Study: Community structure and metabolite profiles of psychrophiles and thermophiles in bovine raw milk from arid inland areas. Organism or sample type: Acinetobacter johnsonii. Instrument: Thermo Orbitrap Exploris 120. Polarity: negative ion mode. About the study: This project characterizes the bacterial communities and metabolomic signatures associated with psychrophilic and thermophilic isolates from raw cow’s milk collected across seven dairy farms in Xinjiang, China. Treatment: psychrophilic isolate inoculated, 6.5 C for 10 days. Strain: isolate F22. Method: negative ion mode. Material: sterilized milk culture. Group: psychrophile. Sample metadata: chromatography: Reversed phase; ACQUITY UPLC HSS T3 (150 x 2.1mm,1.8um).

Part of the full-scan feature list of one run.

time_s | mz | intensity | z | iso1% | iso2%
371 | 370.2031 | 1.2e5 | - | - | -
371 | 521.0662 | 1.1e5 | - | - | -
371 | 549.2865 | 9.2e4 | - | - | -
371 | 100.9613 | 6.4e4 | - | - | -
371 | 414.2327 | 5.9e4 | - | - | -
371 | 641.3776 | 5.9e4 | - | - | -
371 | 608.4267 | 5.4e4 | - | - | -
371 | 303.2338 | 5.4e4 | - | - | -
371 | 850.6036 | 4.8e4 | - | - | -
371 | 616.1446 | 4.7e4 | - | - | -
371 | 821.1326 | 4.6e4 | - | - | -
371 | 632.1719 | 4.6e4 | - | - | -
371 | 155.9943 | 4.5e4 | - | - | -
371 | 399.2762 | 3.9e4 | - | - | -
371 | 875.6733 | 3.5e4 | - | - | -
371 | 671.0836 | 3.5e4 | - | - | -
372 | 581.4361 | 4.9e4 | - | - | -
372 | 384.3573 | 4.1e4 | - | - | -
372 | 140.9864 | 4.0e4 | - | - | -
372 | 817.1131 | 3.7e4 | - | - | -
372 | 629.3870 | 3.7e4 | - | - | -
372 | 410.2064 | 3.5e4 | - | - | -
372 | 523.3324 | 3.4e4 | - | - | -
372 | 497.0517 | 3.0e4 | - | - | -
372 | 745.0787 | 9.3e4 | 1 | 53 | -
372 | 142.9293 | 3.9e4 | - | - | -
372 | 825.5804 | 3.4e4 | - | - | -
372 | 272.2318 | 2.9e4 | - | - | -
372 | 762.1726 | 9.2e4 | - | - | -
372 | 605.2970 | 3.8e4 | - | - | -
372 | 611.1623 | 3.7e4 | - | - | -
372 | 181.0722 | 3.3e4 | - | - | -
373 | 391.2170 | 8.2e4 | - | - | -
373 | 431.1530 | 5.2e4 | - | - | -
373 | 646.1204 | 4.0e4 | - | - | -
373 | 675.1123 | 3.8e4 | - | - | -
373 | 698.5964 | 3.5e4 | - | - | -
373 | 213.8804 | 3.0e4 | - | - | -
373 | 876.5075 | 5.0e4 | - | - | -
373 | 588.3284 | 4.6e4 | - | - | -
373 | 497.0993 | 4.1e4 | - | - | -
373 | 527.0923 | 3.7e4 | - | - | -
373 | 768.1160 | 3.6e4 | - | - | -
373 | 805.1683 | 3.6e4 | - | - | -
373 | 856.6634 | 5.0e4 | - | - | -
373 | 403.1282 | 1.5e5 | - | - | -
373 | 311.2236 | 7.1e4 | - | - | -
373 | 641.0927 | 5.2e4 | - | - | -
373 | 952.7402 | 5.1e4 | - | - | -
373 | 814.4357 | 4.2e4 | - | - | -
373 | 792.6133 | 3.8e4 | - | - | -
373 | 489.1305 | 3.5e4 | - | - | -
374 | 912.1633 | 7.3e4 | - | - | -
374 | 137.0248 | 5.8e4 | - | - | -
374 | 264.1248 | 5.8e4 | - | - | -
374 | 639.2026 | 5.2e4 | - | - | -
374 | 209.0675 | 4.9e4 | - | - | -
374 | 483.3290 | 4.2e4 | - | - | -
374 | 510.1028 | 3.9e4 | - | - | -
374 | 657.1223 | 3.2e4 | - | - | -
374 | 250.1352 | 1.3e5 | - | - | -
374 | 285.1120 | 1.3e5 | - | - | -
374 | 669.0641 | 1.1e5 | - | - | -
374 | 145.9240 | 1.0e5 | - | - | -
374 | 323.1544 | 5.3e4 | - | - | -
374 | 171.1031 | 5.2e4 | - | - | -
374 | 287.1092 | 5.2e4 | - | - | -
374 | 397.2030 | 5.0e4 | - | - | -
374 | 239.0676 | 4.6e4 | - | - | -
374 | 885.1444 | 4.3e4 | - | - | -
374 | 807.1796 | 3.7e4 | - | - | -
374 | 482.3342 | 3.5e4 | - | - | -
374 | 587.1031 | 1.2e5 | - | - | -
374 | 313.2392 | 1.0e5 | - | - | -
374 | 829.5806 | 4.8e4 | - | - | -
374 | 769.1153 | 4.8e4 | - | - | -
374 | 679.1542 | 4.3e4 | - | - | -
374 | 125.9003 | 3.7e4 | - | - | -
374 | 359.2810 | 3.4e4 | - | - | -
375 | 795.1792 | 9.6e4 | - | - | -
375 | 124.0407 | 4.8e4 | - | - | -
375 | 714.1314 | 4.1e4 | - | - | -
375 | 313.0675 | 3.9e4 | - | - | -
375 | 463.0968 | 4.0e4 | - | - | -
375 | 545.0796 | 3.1e4 | - | - | -
375 | 522.0677 | 3.1e4 | - | - | -
375 | 465.3266 | 1.1e5 | - | - | -
375 | 826.1859 | 6.7e4 | - | - | -
375 | 202.0444 | 5.2e4 | - | - | -
375 | 881.1260 | 4.6e4 | - | - | -
375 | 671.0837 | 4.6e4 | - | - | -
375 | 403.3074 | 8.6e4 | - | - | -
375 | 660.4009 | 5.4e4 | - | - | -
375 | 294.8317 | 5.2e4 | - | - | -
375 | 521.1179 | 4.5e4 | - | - | -
375 | 635.1537 | 4.0e4 | - | - | -
375 | 767.5448 | 4.0e4 | - | - | -
375 | 974.7248 | 3.6e4 | - | - | -
375 | 843.5954 | 3.4e4 | - | - | -
376 | 397.2393 | 4.9e4 | - | - | -
376 | 473.2435 | 4.5e4 | - | - | -
376 | 134.0476 | 4.0e4 | - | - | -
376 | 309.1538 | 1.1e5 | - | - | -
376 | 437.2687 | 8.2e4 | - | - | -
376 | 688.4946 | 5.8e4 | - | - | -
376 | 174.0493 | 5.0e4 | - | - | -
376 | 657.1940 | 4.7e4 | - | - | -
376 | 756.5938 | 4.5e4 | - | - | -
376 | 350.0407 | 4.0e4 | - | - | -
376 | 805.6254 | 5.0e4 | - | - | -
376 | 442.1048 | 4.7e4 | - | - | -
376 | 888.6805 | 3.2e4 | - | - | -
377 | 473.2834 | 1.4e5 | - | - | -
377 | 509.1710 | 6.9e4 | - | - | -
377 | 573.1313 | 6.8e4 | - | - | -
377 | 603.4778 | 6.0e4 | - | - | -
377 | 707.4892 | 5.1e4 | - | - | -
377 | 747.5232 | 4.9e4 | - | - | -
377 | 422.0804 | 4.6e4 | - | - | -
377 | 503.1004 | 8.7e4 | - | - | -
377 | 491.1792 | 7.1e4 | - | - | -
377 | 713.1311 | 6.9e4 | - | - | -
377 | 699.1695 | 4.0e4 | - | - | -
377 | 598.3177 | 3.9e4 | - | - | -
377 | 859.1914 | 8.4e4 | - | - | -
377 | 890.1981 | 7.4e4 | - | - | -
377 | 348.2762 | 5.7e4 | - | - | -
377 | 497.0537 | 3.6e4 | - | - | -
377 | 130.9990 | 3.5e4 | - | - | -
377 | 774.5381 | 3.3e4 | - | - | -
377 | 651.1191 | 1.5e5 | - | - | -
377 | 562.3082 | 7.2e4 | - | - | -
377 | 272.2320 | 7.0e4 | - | - | -
377 | 712.4902 | 6.2e4 | - | - | -
377 | 729.1515 | 6.0e4 | - | - | -
377 | 132.9238 | 5.2e4 | - | - | -
377 | 516.0875 | 4.8e4 | - | - | -
377 | 708.1504 | 4.3e4 | - | - | -
377 | 588.3290 | 4.1e4 | - | - | -
378 | 601.3649 | 1.3e5 | - | - | -
378 | 121.0299 | 7.3e4 | - | - | -
378 | 592.4683 | 6.6e4 | - | - | -
378 | 744.5554 | 5.5e4 | - | - | -
378 | 223.1347 | 5.1e4 | - | - | -
378 | 399.2761 | 4.0e4 | - | - | -
378 | 667.0986 | 3.7e4 | - | - | -
378 | 285.2442 | 8.6e4 | - | - | -
378 | 140.9833 | 6.6e4 | - | - | -
378 | 516.1266 | 5.5e4 | - | - | -
378 | 137.0247 | 5.1e4 | - | - | -
378 | 395.2659 | 5.0e4 | - | - | -
378 | 146.9939 | 4.5e4 | - | - | -
378 | 675.1127 | 4.3e4 | - | - | -
378 | 384.3570 | 4.2e4 | - | - | -
378 | 651.0889 | 3.9e4 | - | - | -
378 | 844.6069 | 3.5e4 | - | - | -
378 | 539.0763 | 1.2e5 | 1 | 44 | -
378 | 441.1930 | 6.2e4 | - | - | -
378 | 585.1310 | 6.1e4 | - | - | -
378 | 674.5166 | 5.7e4 | - | - | -
378 | 510.1033 | 5.1e4 | - | - | -
378 | 714.1304 | 4.7e4 | - | - | -
378 | 811.3404 | 4.6e4 | - | - | -
378 | 482.3343 | 4.0e4 | - | - | -
378 | 745.5054 | 3.5e4 | - | - | -
379 | 811.4115 | 5.3e4 | - | - | -
379 | 161.9360 | 4.8e4 | - | - | -
379 | 159.9395 | 9.2e4 | - | - | -
379 | 738.5080 | 7.7e4 | - | - | -
379 | 605.2977 | 3.6e4 | - | - | -
379 | 471.1210 | 1.2e5 | - | - | -
379 | 151.0153 | 5.9e4 | - | - | -
379 | 381.3378 | 3.9e4 | - | - | -
379 | 792.1738 | 3.7e4 | - | - | -
379 | 711.4852 | 9.2e4 | - | - | -
379 | 187.0980 | 4.9e4 | - | - | -
379 | 280.2370 | 4.3e4 | - | - | -
380 | 450.1358 | 1.4e5 | - | - | -
380 | 515.1247 | 1.4e5 | - | - | -
380 | 825.0853 | 1.1e5 | - | - | -
380 | 930.6106 | 8.0e4 | - | - | -
380 | 637.1439 | 6.9e4 | - | - | -
380 | 383.0717 | 6.2e4 | - | - | -
380 | 353.1979 | 5.0e4 | - | - | -
380 | 954.2094 | 4.7e4 | - | - | -
380 | 648.3178 | 4.1e4 | - | - | -
380 | 741.0584 | 1.5e5 | 1 | 44 | -
380 | 812.9889 | 1.3e5 | 1 | 34 | -
380 | 649.1436 | 8.5e4 | - | - | -
380 | 758.0478 | 7.7e4 | - | - | -
380 | 930.4792 | 7.7e4 | - | - | -
380 | 629.3865 | 6.1e4 | - | - | -
380 | 489.2552 | 5.8e4 | - | - | -
380 | 723.3748 | 5.4e4 | - | - | -
380 | 527.3191 | 5.0e4 | - | - | -
380 | 646.3881 | 4.6e4 | - | - | -
380 | 590.1245 | 7.2e4 | - | - | -
380 | 778.3147 | 7.1e4 | - | - | -
380 | 136.8633 | 6.0e4 | - | - | -
380 | 122.0251 | 5.9e4 | - | - | -
380 | 554.3387 | 4.9e4 | - | - | -
380 | 717.1248 | 4.3e4 | - | - | -
380 | 349.2419 | 3.9e4 | - | - | -
381 | 696.3556 | 1.0e5 | - | - | -
381 | 923.2047 | 7.3e4 | - | - | -
381 | 850.6029 | 5.3e4 | - | - | -
381 | 540.0764 | 5.2e4 | - | - | -
381 | 896.1765 | 5.1e4 | - | - | -
381 | 563.0675 | 4.9e4 | - | - | -
381 | 311.2236 | 4.2e4 | - | - | -
381 | 722.5142 | 4.9e4 | - | - | -
381 | 756.5934 | 4.8e4 | - | - | -
381 | 952.7391 | 4.4e4 | - | - | -
381 | 534.1236 | 3.9e4 | - | - | -
381 | 373.0460 | 1.1e5 | - | - | -
381 | 552.3113 | 8.7e4 | - | - | -
381 | 849.6506 | 6.0e4 | - | - | -
381 | 423.2348 | 5.7e4 | - | - | -
381 | 612.1165 | 5.1e4 | - | - | -
381 | 528.1835 | 4.9e4 | - | - | -
382 | 481.3660 | 6.8e4 | - | - | -
382 | 689.3897 | 6.7e4 | - | - | -
382 | 472.9942 | 5.8e4 | - | - | -
382 | 588.3291 | 5.8e4 | - | - | -
382 | 987.2169 | 4.3e4 | - | - | -
382 | 572.3392 | 3.9e4 | - | - | -
382 | 611.1631 | 3.8e4 | - | - | -
382 | 779.1438 | 8.7e4 | - | - | -
382 | 470.9969 | 6.9e4 | - | - | -
382 | 779.5666 | 6.8e4 | - | - | -
382 | 843.2464 | 6.2e4 | - | - | -
382 | 244.9860 | 5.6e4 | - | - | -
382 | 744.3311 | 5.2e4 | - | - | -
382 | 713.1580 | 8.9e4 | - | - | -
382 | 871.1880 | 8.8e4 | - | - | -
382 | 797.2409 | 5.1e4 | - | - | -
382 | 731.5440 | 5.0e4 | - | - | -
382 | 533.3166 | 4.8e4 | - | - | -
382 | 384.3570 | 4.5e4 | - | - | -
383 | 861.1024 | 1.6e5 | 1 | 41 | -
383 | 960.1903 | 5.3e4 | - | - | -
383 | 820.5666 | 5.1e4 | - | - | -
383 | 861.6441 | 4.4e4 | - | - | -
383 | 893.1712 | 7.6e4 | - | - | -
383 | 100.2464 | 6.0e4 | - | - | -
383 | 675.4961 | 7.8e4 | - | - | -
383 | 876.5080 | 6.0e4 | - | - | -
383 | 733.0785 | 5.5e4 | - | - | -
383 | 826.1860 | 5.4e4 | - | - | -
383 | 857.1764 | 5.0e4 | - | - | -
383 | 665.1039 | 3.7e4 | - | - | -
384 | 892.1774 | 8.4e4 | - | - | -
384 | 651.0883 | 4.3e4 | - | - | -
384 | 861.5513 | 4.1e4 | - | - | -
384 | 685.4250 | 3.8e4 | - | - | -
384 | 520.1784 | 3.5e4 | - | - | -
384 | 153.8690 | 1.4e5 | - | - | -
384 | 925.1150 | 1.2e5 | 1 | 45 | -
384 | 155.8660 | 1.0e5 | - | - | -
384 | 842.5928 | 7.9e4 | - | - | -
384 | 424.2139 | 5.5e4 | - | - | -
384 | 855.5989 | 5.4e4 | - | - | -
384 | 529.3175 | 4.0e4 | - | - | -
384 | 329.1098 | 1.0e5 | - | - | -
384 | 843.1563 | 7.8e4 | - | - | -
384 | 151.0153 | 6.3e4 | - | - | -
385 | 777.1682 | 9.2e4 | - | - | -
385 | 384.3573 | 5.7e4 | - | - | -
385 | 748.5841 | 5.7e4 | - | - | -
385 | 688.4940 | 5.3e4 | - | - | -
385 | 294.8318 | 5.0e4 | - | - | -
385 | 585.1310 | 4.1e4 | - | - | -
385 | 489.2785 | 1.6e5 | 1 | 30 | -
385 | 107.2476 | 1.3e5 | - | - | -
385 | 537.0067 | 1.1e5 | - | - | -
385 | 563.3370 | 7.5e4 | - | - | -
385 | 957.1857 | 5.7e4 | - | - | -
385 | 583.1450 | 4.8e4 | - | - | -
385 | 956.1888 | 4.7e4 | - | - | -
385 | 682.1722 | 3.6e4 | - | - | -
385 | 445.2431 | 3.5e4 | - | - | -
385 | 526.0927 | 1.7e5 | - | - | -
385 | 501.0714 | 1.3e5 | - | - | -
385 | 224.0281 | 9.4e4 | - | - | -
385 | 445.0855 | 8.3e4 | - | - | -
385 | 397.3695 | 7.4e4 | - | - | -
385 | 225.0257 | 7.3e4 | - | - | -
385 | 370.3416 | 6.1e4 | - | - | -
385 | 333.2295 | 5.9e4 | - | - | -
385 | 278.2214 | 5.7e4 | - | - | -
385 | 639.2847 | 5.0e4 | - | - | -
385 | 585.0102 | 4.9e4 | - | - | -
385 | 410.2063 | 4.5e4 | - | - | -
385 | 693.1348 | 4.3e4 | - | - | -
385 | 107.3591 | 4.3e4 | - | - | -
385 | 411.3850 | 4.0e4 | - | - | -
386 | 799.4113 | 8.6e4 | - | - | -
386 | 935.2006 | 8.1e4 | - | - | -
386 | 393.2684 | 6.0e4 | - | - | -
386 | 372.1587 | 5.6e4 | - | - | -
386 | 527.3184 | 5.4e4 | - | - | -
386 | 669.0875 | 5.1e4 | - | - | -
386 | 713.1286 | 6.7e4 | - | - | -
386 | 395.2663 | 5.4e4 | - | - | -
386 | 767.1135 | 5.3e4 | - | - | -
386 | 829.5801 | 5.1e4 | - | - | -
386 | 138.0200 | 4.6e4 | - | - | -
386 | 399.2761 | 4.5e4 | - | - | -
386 | 847.4764 | 8.5e4 | - | - | -
386 | 529.6440 | 7.0e4 | - | - | -
386 | 907.1700 | 6.0e4 | - | - | -
386 | 563.0674 | 5.5e4 | - | - | -
386 | 989.1293 | 4.9e4 | - | - | -
386 | 934.1879 | 1.4e5 | - | - | -
386 | 709.5140 | 1.0e5 | - | - | -
386 | 821.5679 | 8.0e4 | - | - | -
386 | 156.9782 | 6.9e4 | - | - | -
386 | 499.3806 | 6.4e4 | - | - | -
386 | 101.9123 | 6.2e4 | - | - | -
386 | 769.1149 | 6.1e4 | - | - | -
386 | 616.1433 | 5.7e4 | - | - | -
387 | 841.1793 | 8.5e4 | - | - | -
387 | 588.4781 | 6.1e4 | - | - | -
387 | 527.0930 | 5.2e4 | - | - | -
387 | 483.3295 | 5.2e4 | - | - | -
387 | 676.4997 | 5.0e4 | - | - | -
387 | 423.2347 | 4.5e4 | - | - | -
387 | 209.0675 | 4.4e4 | - | - | -
387 | 662.3712 | 1.5e5 | - | - | -
387 | 744.3303 | 8.1e4 | - | - | -
387 | 689.3902 | 7.4e4 | - | - | -
387 | 828.1649 | 6.8e4 | - | - | -
387 | 800.4146 | 6.1e4 | - | - | -
387 | 463.0965 | 1.1e5 | - | - | -
387 | 371.0666 | 9.8e4 | - | - | -
387 | 664.3691 | 6.2e4 | - | - | -
387 | 241.0396 | 6.1e4 | - | - | -
387 | 797.0908 | 5.7e4 | - | - | -
387 | 710.5180 | 5.4e4 | - | - | -
388 | 672.3993 | 1.1e5 | - | - | -
388 | 599.0218 | 1.1e5 | - | - | -
388 | 349.2421 | 7.5e4 | - | - | -
388 | 685.4438 | 6.6e4 | - | - | -
388 | 761.4027 | 5.7e4 | - | - | -
388 | 379.2350 | 5.0e4 | - | - | -
388 | 412.2500 | 1.6e5 | 1 | 41 | -
388 | 588.1274 | 1.1e5 | - | - | -
388 | 122.0251 | 4.6e4 | - | - | -
388 | 510.1030 | 9.4e4 | - | - | -
388 | 856.6076 | 8.1e4 | - | - | -
388 | 121.0298 | 7.8e4 | - | - | -
388 | 649.0225 | 7.6e4 | - | - | -
388 | 874.6683 | 7.5e4 | - | - | -
388 | 712.4624 | 7.4e4 | - | - | -
388 | 138.0200 | 6.4e4 | - | - | -
388 | 686.4785 | 6.2e4 | - | - | -
388 | 100.9613 | 4.8e4 | - | - | -
388 | 861.1024 | 6.4e4 | - | - | -
388 | 843.5956 | 4.2e4 | - | - | -
389 | 649.1436 | 8.2e4 | - | - | -
389 | 855.5973 | 5.8e4 | - | - | -
389 | 129.0561 | 5.2e4 | - | - | -
389 | 923.2041 | 4.4e4 | - | - | -
389 | 701.1615 | 4.3e4 | - | - | -
389 | 700.6109 | 7.8e4 | - | - | -
389 | 767.5441 | 5.4e4 | - | - | -
389 | 356.3259 | 4.9e4 | - | - | -
389 | 473.1710 | 4.4e4 | - | - | -
389 | 355.2283 | 9.7e4 | - | - | -
389 | 399.2761 | 5.2e4 | - | - | -
389 | 773.4074 | 4.3e4 | - | - | -
389 | 529.4642 | 3.7e4 | - | - | -
390 | 806.1624 | 1.2e5 | - | - | -
390 | 713.1573 | 8.5e4 | - | - | -
390 | 630.3070 | 6.4e4 | - | - | -
390 | 611.1620 | 5.5e4 | - | - | -
390 | 528.1835 | 5.2e4 | - | - | -
390 | 605.4776 | 5.1e4 | - | - | -
390 | 453.2900 | 1.2e5 | - | - | -
390 | 366.2444 | 6.7e4 | - | - | -
390 | 969.2033 | 6.4e4 | - | - | -
390 | 849.6493 | 5.6e4 | - | - | -
390 | 406.3079 | 5.2e4 | - | - | -
390 | 717.0823 | 4.5e4 | - | - | -
390 | 773.5351 | 7.9e4 | - | - | -
390 | 598.3173 | 6.7e4 | - | - | -
390 | 140.9833 | 5.2e4 | - | - | -
390 | 876.5080 | 5.2e4 | - | - | -
390 | 718.1585 | 4.7e4 | - | - | -
390 | 100.2465 | 1.0e5 | - | - | -
390 | 262.1817 | 8.3e4 | - | - | -
390 | 794.5499 | 7.9e4 | - | - | -
390 | 674.5166 | 6.9e4 | - | - | -
390 | 813.3386 | 6.9e4 | - | - | -
390 | 779.1437 | 5.8e4 | - | - | -
391 | 930.6107 | 6.0e4 | - | - | -
391 | 439.4166 | 4.5e4 | - | - | -
391 | 931.7063 | 4.1e4 | - | - | -
391 | 953.1107 | 1.1e5 | 1 | 46 | -
391 | 925.1145 | 7.6e4 | - | - | -
